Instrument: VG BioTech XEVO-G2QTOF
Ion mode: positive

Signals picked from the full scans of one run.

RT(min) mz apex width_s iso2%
3.89 123.080 4.0e2 4 -
3.89 225.153 3.1e2 6 -
3.91 440.244 5.6e2 5 -
3.91 757.216 2.4e2 13 -
3.91 295.105 2.3e2 7 -
3.92 649.128 5.2e2 7 -
3.92 129.054 3.5e2 6 -
3.92 85.027 2.8e2 4 -
3.92 1259.266 1.7e2 4 -
3.92 437.156 1.4e2 5 -
3.94 665.082 2.6e2 5 -
3.94 482.256 2.0e2 8 -
3.94 519.034 1.9e2 5 -
3.94 468.119 1.9e2 5 -
3.94 583.229 1.6e2 5 -
3.94 182.082 1.4e2 8 -
3.96 389.213 2.0e2 3 -
3.97 519.010 1.7e2 5 -
3.97 608.284 1.6e2 9 -
3.97 486.734 1.4e2 11 -
3.97 469.258 1.3e2 8 -
3.98 504.198 3.1e2 5 -
3.98 398.178 2.2e2 3 -
3.99 141.090 1.3e2 7 -
4.00 569.235 4.3e2 3 -
4.00 387.201 4.2e2 10 -
4.00 169.086 3.9e2 5 -
4.00 206.082 3.7e2 3 -
4.00 130.008 2.1e2 5 -
4.00 486.245 2.0e2 8 -
4.00 453.270 1.6e2 5 -
4.00 123.081 1.6e2 6 -
4.03 107.086 1.8e2 7 -
4.04 219.104 4.7e2 4 -
4.04 135.117 2.4e2 16 -
4.04 371.154 2.6e2 3 -
4.04 186.955 2.2e2 5 -
4.04 223.131 1.5e2 4 -
4.04 181.120 1.5e2 10 -
4.05 425.161 3.4e2 4 -
4.05 177.059 2.2e2 5 -
4.05 129.126 2.0e2 4 -
4.05 153.130 1.9e2 4 -
4.06 158.003 4.5e2 10 -
4.06 147.044 1.5e2 3 -
4.06 130.966 4.0e2 12 -
4.06 202.952 2.2e2 5 -
4.06 171.992 1.7e2 12 -
4.06 154.993 1.6e2 5 -
4.08 182.189 5.5e2 6 -
4.08 191.145 2.4e2 8 -
4.08 143.039 1.5e2 3 -
4.09 395.330 5.8e2 4 -
4.09 191.142 4.8e2 5 -
4.09 753.447 4.2e2 3 -
4.09 555.364 3.8e2 3 -
4.09 371.204 3.7e2 8 -
4.09 427.175 3.0e2 3 -
4.09 503.233 2.7e2 6 -
4.09 950.531 2.5e2 3 -
4.09 287.199 2.0e2 4 -
4.09 555.383 2.0e2 5 -
4.09 137.097 2.0e2 5 -
4.09 85.028 2.0e2 7 -
4.09 197.120 1.4e2 11 -
4.11 377.320 4.7e2 6 -
4.11 309.117 3.6e2 6 -
4.11 755.339 3.5e2 6 -
4.11 325.108 2.8e2 4 -
4.11 753.332 2.6e2 6 -
4.11 207.133 2.4e2 6 -
4.11 371.213 1.8e2 11 -
4.11 181.124 1.4e2 9 -
4.12 133.103 1.4e2 6 -
4.12 614.136 1.4e2 6 -
4.12 609.278 1.4e2 6 -
4.13 608.296 2.5e2 7 -
4.13 612.174 2.4e2 5 -
4.13 193.161 2.0e2 11 -
4.13 111.024 1.9e2 8 -
4.13 173.127 1.8e2 8 -
4.13 373.136 1.6e2 4 -
4.13 184.988 1.5e2 9 -
4.16 111.020 3.6e2 16 -
4.16 119.086 1.5e2 7 -
4.18 649.097 2.3e2 7 -
4.20 621.349 4.4e2 4 -
4.20 1242.240 3.8e2 6 -
4.20 85.028 3.6e2 3 -
4.20 503.245 3.0e2 6 -
4.20 129.054 2.8e2 12 -
4.20 503.264 1.4e2 10 -
4.22 459.293 4.0e2 5 -
4.22 1190.361 3.6e2 5 -
4.22 649.087 2.6e2 7 -
4.22 1227.261 1.5e2 3 -
4.23 648.083 2.2e2 5 -
4.23 111.079 1.6e2 9 -
4.23 199.986 1.5e2 7 -
4.25 295.103 2.3e2 5 -
4.25 590.276 2.0e2 15 -
4.25 145.049 1.7e2 4 -
4.26 423.284 4.9e2 3 -
4.26 441.301 3.9e2 6 -
4.26 414.226 3.1e2 3 -
4.26 168.065 3.1e2 6 -
4.26 590.290 2.5e2 5 -
4.27 609.287 4.2e2 7 -
4.27 695.282 2.0e2 5 -
4.27 193.158 1.9e2 5 -
4.27 130.962 1.7e2 9 -
4.27 459.310 1.7e2 6 -
4.30 191.142 3.3e2 3 -
4.30 609.298 3.2e2 5 -
4.30 197.113 3.1e2 6 -
4.30 603.343 2.0e2 7 -
4.30 207.139 1.7e2 7 -
4.31 185.082 4.9e2 4 -
4.31 858.374 3.9e2 5 -
4.31 355.114 3.5e2 5 -
4.31 139.073 3.4e2 7 -
4.31 151.110 2.4e2 4 -
4.31 167.072 2.2e2 5 -
4.31 505.249 1.8e2 4 -
4.31 1185.407 1.4e2 3 -
4.32 611.318 3.3e2 2 -
4.32 139.078 2.3e2 5 -
4.32 420.686 2.0e2 5 -
4.32 387.210 1.8e2 5 -
4.32 503.265 1.8e2 4 -
4.33 611.157 4.1e2 10 -
4.33 624.286 3.2e2 7 -
4.33 565.221 2.7e2 3 -
4.33 398.178 2.5e2 3 -
4.33 485.255 2.5e2 8 -
4.33 435.258 2.1e2 7 -
4.33 753.336 1.5e2 2 -
4.33 589.194 2.8e2 3 -
4.33 583.236 2.5e2 9 -
4.33 406.209 1.6e2 5 -
4.35 207.067 3.2e2 6 -
4.35 186.955 2.5e2 12 -
4.35 405.192 2.0e2 3 -
4.35 128.947 1.7e2 4 -
4.35 237.148 1.7e2 3 -
4.35 339.102 1.6e2 3 -
4.35 465.098 1.5e2 13 -
4.35 487.278 3.5e2 8 -
4.35 453.255 2.9e2 3 -
4.35 405.139 1.7e2 12 -
4.35 112.021 1.7e2 6 -
4.35 267.180 1.6e2 6 -
4.35 255.157 1.6e2 8 -
4.36 475.219 5.7e2 6 -
4.36 210.159 4.9e2 6 -
4.36 603.351 3.2e2 4 -
4.36 416.259 2.8e2 6 -
4.36 441.291 2.6e2 4 -
4.36 565.213 2.5e2 6 -
4.36 151.075 2.3e2 4 -
4.36 424.117 2.0e2 5 -
4.36 988.490 1.6e2 3 -
4.36 569.239 1.6e2 3 -
4.36 369.123 1.4e2 5 -
4.36 345.235 1.3e2 4 -
4.38 137.097 5.1e2 6 -
4.38 441.306 4.4e2 3 -
4.38 187.097 3.9e2 4 -
4.38 425.168 3.2e2 4 -
4.38 621.365 3.0e2 7 -
4.38 327.236 2.2e2 8 -
4.38 405.276 2.0e2 5 -
4.38 123.081 1.9e2 3 -
4.38 181.118 1.3e2 7 -
4.38 531.217 1.3e2 6 -
4.39 487.265 4.1e2 5 -
4.39 596.179 3.6e2 5 -
4.39 141.091 3.3e2 12 -
4.39 587.263 1.7e2 6 -
4.39 587.228 1.4e2 5 -
4.40 239.179 3.4e2 5 -
4.40 211.170 2.4e2 4 -
4.40 627.306 2.1e2 4 -
4.40 202.950 1.8e2 6 -
4.40 568.224 1.7e2 6 -
4.40 267.174 1.4e2 8 -
4.43 225.154 1.6e2 6 -
4.43 147.931 1.4e2 8 -
4.44 435.159 4.7e2 3 -
4.44 933.248 4.7e2 5 -
4.44 213.184 3.6e2 3 -
4.44 199.987 2.1e2 4 -
4.44 171.992 2.0e2 7 -
4.44 182.985 1.5e2 8 -
4.44 473.271 1.3e2 5 -
4.44 611.167 4.9e2 7 -
4.44 606.278 4.7e2 8 -
4.44 409.167 4.4e2 7 -
4.44 251.124 4.0e2 2 -
4.44 441.300 3.1e2 1 -
4.44 303.047 2.6e2 7 -
4.44 451.247 2.1e2 6 -
4.44 127.037 2.0e2 8 -
4.44 139.111 1.6e2 6 -
4.44 625.271 1.4e2 5 -
4.44 154.991 1.4e2 8 -
4.45 375.238 2.6e2 2 -
4.45 163.037 2.4e2 7 -
4.45 372.215 2.0e2 2 -
4.45 465.107 1.8e2 12 -
4.45 145.050 1.7e2 4 -
4.45 523.260 1.4e2 2 -
4.45 426.154 5.1e2 3 -
4.45 469.151 2.7e2 3 -
4.46 210.156 4.6e2 3 -
4.46 130.009 3.0e2 7 -
4.46 1170.396 2.1e2 2 -
4.47 851.293 3.4e2 4 -
4.47 611.162 3.3e2 4 -
4.47 169.975 2.7e2 4 -
4.47 429.187 2.3e2 4 -
4.47 565.204 2.2e2 3 -
4.47 195.137 1.8e2 2 -
4.47 130.966 3.5e2 8 -
4.47 611.149 2.8e2 7 -
4.47 1169.410 2.8e2 4 -
4.47 421.270 2.1e2 4 -
4.47 599.215 1.9e2 3 -
4.47 211.133 1.8e2 7 -
4.47 693.280 1.7e2 6 -
4.47 213.180 1.5e2 2 -
4.47 457.297 1.4e2 3 -
4.48 153.126 1.6e2 7 -
4.48 149.045 1.6e2 5 -
4.48 547.189 1.5e2 3 -
4.49 192.146 4.6e2 3 -
4.49 371.197 4.6e2 3 -
4.49 712.274 3.0e2 4 -
4.49 149.133 2.0e2 7 -
4.49 207.064 1.5e2 3 -
4.49 102.014 1.3e2 9 -
4.49 567.218 4.6e2 12 -
4.49 112.017 3.1e2 7 -
4.49 851.314 2.7e2 4 -
4.49 427.170 2.4e2 3 -
4.49 450.114 1.9e2 3 -
4.49 181.121 1.8e2 7 -
4.50 409.160 5.0e2 7 -
4.50 583.208 3.1e2 4 -
4.50 365.148 3.0e2 4 -
4.51 787.199 5.8e2 3 -
4.51 585.233 4.0e2 3 -
4.51 648.214 2.9e2 5 -
4.51 812.369 2.8e2 4 -
4.51 184.984 2.2e2 4 -
4.51 128.949 1.9e2 10 -
4.51 459.224 1.5e2 4 -
4.52 610.315 4.4e2 7 -
4.52 215.104 2.4e2 3 -
4.52 787.221 2.2e2 4 -
4.52 269.136 2.0e2 8 -
4.53 610.305 5.3e2 5 -
4.53 590.290 5.2e2 3 -
4.53 303.049 4.9e2 5 -
4.54 233.116 4.7e2 10 -
4.54 109.102 3.5e2 5 -
4.54 713.288 2.6e2 5 -
4.54 453.255 2.6e2 7 -
4.54 121.099 2.1e2 7 -
4.54 205.123 1.9e2 10 -
4.54 190.955 1.4e2 20 -
4.54 163.113 1.4e2 9 -
4.58 810.350 4.4e2 7 -
4.58 626.302 3.7e2 7 -
4.58 739.362 3.2e2 7 -
4.58 778.363 2.5e2 7 -
4.58 225.149 2.5e2 5 -
4.58 149.930 2.0e2 8 -
4.58 147.116 1.6e2 8 -
4.59 167.070 6.0e2 4 -
4.59 469.244 2.7e2 7 -
4.59 595.166 2.6e2 7 -
4.59 186.957 2.1e2 17 -
4.59 171.145 1.6e2 6 -
4.59 435.257 1.3e2 7 -
4.60 810.340 2.8e2 13 -
4.60 607.269 2.0e2 7 -
4.60 325.119 1.6e2 10 -
4.61 810.367 2.7e2 3 -
4.61 287.052 1.9e2 7 -
4.61 467.246 1.5e2 7 -
4.61 170.093 1.3e2 4 -
4.63 753.335 4.5e2 6 -
4.63 110.020 3.9e2 5 -
4.63 565.211 3.6e2 11 -
4.63 430.198 3.1e2 4 -
4.63 125.059 2.9e2 5 -
4.63 371.109 1.8e2 4 -
4.64 423.105 4.2e2 3 -
4.64 451.245 4.1e2 5 -
4.64 423.249 2.4e2 4 -
4.64 169.977 2.2e2 29 -
4.64 467.234 1.8e2 3 -
4.65 407.296 5.3e2 10 -
4.65 119.086 3.4e2 3 -
4.65 624.276 2.8e2 4 -
4.65 585.252 2.5e2 5 -
4.65 231.051 2.4e2 4 -
4.65 413.182 2.1e2 8 -
4.66 329.250 5.3e2 3 -
4.66 605.359 3.3e2 4 -
4.66 947.469 3.2e2 3 -
4.66 465.186 3.0e2 5 -
4.66 408.295 3.0e2 2 -
4.66 623.381 2.5e2 4 -
4.66 452.250 2.3e2 4 -
4.66 171.990 2.2e2 4 -
4.66 444.321 1.9e2 7 -
4.66 449.110 1.5e2 6 -
4.67 785.428 4.2e2 3 -
4.67 311.236 3.5e2 9 -
4.67 243.089 3.1e2 5 -
4.67 397.130 3.0e2 2 -
4.67 794.352 2.5e2 4 -
4.67 325.113 1.8e2 7 -
4.68 423.299 3.5e2 6 -
4.68 171.099 2.3e2 11 -
4.68 567.220 6.1e2 4 -
4.68 533.210 5.5e2 7 -
4.68 267.177 2.5e2 15 -
4.72 365.142 5.8e2 11 -
4.72 143.070 5.5e2 6 -
4.72 409.169 5.5e2 6 -
4.72 534.222 3.7e2 4 -
4.72 453.269 3.5e2 5 -
4.72 267.171 3.3e2 7 -
4.72 333.142 1.5e2 9 -
4.73 720.326 5.2e2 5 -
4.73 381.141 3.2e2 11 -
4.73 128.950 2.5e2 11 -
4.73 185.078 2.2e2 5 -
4.73 147.115 1.8e2 5 -
4.73 303.051 1.3e2 15 -
4.75 458.222 5.8e2 9 -
4.75 137.095 3.0e2 7 -
4.77 422.185 2.8e2 7 -
4.77 443.278 2.7e2 6 -
4.77 435.237 1.7e2 10 -
4.77 574.287 1.6e2 11 -
4.78 151.075 6.1e2 6 -
4.78 425.302 5.9e2 4 -
4.78 783.359 4.0e2 4 -
4.78 425.276 4.0e2 6 -
4.78 1151.555 3.8e2 3 -
4.78 329.243 3.7e2 11 -
4.78 437.264 3.4e2 7 -
4.78 457.289 3.0e2 10 -
4.78 443.315 2.8e2 3 -
4.78 130.964 2.0e2 16 -
4.78 427.163 2.0e2 4 -
4.80 435.254 6.2e2 10 -
4.80 569.255 6.0e2 10 -
4.80 311.232 5.3e2 6 -
4.80 177.055 5.0e2 7 -
4.80 285.187 4.8e2 7 -
4.80 570.238 4.7e2 7 -
4.80 205.070 4.6e2 11 -
4.80 123.079 2.8e2 5 -
4.80 604.266 2.5e2 6 -
4.80 608.262 2.0e2 10 -
4.81 611.311 5.1e2 7 -
4.81 625.290 4.9e2 5 -
4.81 139.073 3.2e2 5 -
4.81 503.283 1.7e2 8 -
4.84 737.350 3.5e2 6 -
4.84 253.145 2.3e2 9 -
4.84 253.189 1.8e2 5 -
4.85 621.359 3.5e2 7 -
4.85 125.096 2.4e2 6 -
4.86 739.349 3.9e2 6 -
4.86 504.267 3.6e2 8 -
4.88 607.280 2.1e2 5 -
4.88 585.340 1.7e2 13 -
4.88 487.185 1.4e2 5 -
4.90 424.206 3.7e2 4 -
4.90 110.019 1.5e2 6 -
4.91 423.193 2.7e2 6 -
4.91 163.037 2.1e2 6 -
4.91 584.221 1.6e2 4 -
4.91 141.092 1.6e2 17 -
4.93 443.314 6.3e2 5 -
4.93 583.226 4.1e2 10 -
4.93 187.096 3.3e2 6 -
4.93 311.238 2.6e2 6 -
4.93 550.214 2.5e2 8 -
4.93 109.029 2.2e2 6 -
4.93 621.367 2.0e2 7 -
4.93 291.202 1.9e2 11 -
4.94 329.247 6.0e2 5 -
4.94 391.127 3.7e2 7 -
